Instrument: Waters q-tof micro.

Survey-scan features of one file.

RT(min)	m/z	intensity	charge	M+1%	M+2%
3.73	765.544	1.7e3	-	-	-
3.73	721.501	1.6e3	-	-	-
3.74	716.524	7.7e3	1	48	-
3.74	707.543	2.3e3	-	-	-
3.74	795.506	1.7e3	-	-	-
3.74	883.533	3.7e3	-	-	-
3.74	770.566	1.6e3	-	-	-
3.74	878.574	7.2e3	1	53	-
3.74	896.548	3.1e3	-	-	-
3.74	708.550	3.0e3	1	48	-
3.74	776.573	1.3e3	-	-	-
3.75	928.619	1.6e3	-	-	-
3.75	791.550	1.5e3	-	-	-
3.75	837.554	1.4e3	1	64	-
3.75	821.590	1.4e3	-	-	-
3.75	712.494	3.1e3	1	38	-
3.75	689.549	2.7e3	-	-	-
3.75	672.541	1.4e3	1	60	-
3.75	871.558	1.3e3	-	-	-
3.76	840.554	3.5e3	1	64	-
3.76	662.476	3.3e3	1	32	-
3.76	750.563	2.1e3	-	-	-
3.76	929.601	2.1e3	-	-	-
3.76	762.529	1.5e3	-	-	-
3.76	1168.809	1.4e3	-	-	-
3.76	854.568	5.2e3	1	51	-
3.76	694.527	1.9e3	-	-	-
3.76	804.536	1.9e3	-	-	-
3.76	789.575	1.8e3	-	-	-
3.76	913.572	1.3e3	-	-	-
3.77	740.568	2.2e3	-	-	-
3.77	770.487	1.4e3	-	-	-
3.77	765.549	5.0e3	-	-	-
3.77	747.511	1.8e3	-	-	-
3.77	797.511	1.3e3	-	-	-
3.78	690.563	2.6e3	1	37	-
3.78	907.534	2.6e3	1	49	-
3.78	714.507	1.5e3	-	-	-
3.78	873.551	1.5e3	-	-	-
3.78	735.568	1.4e3	-	-	-
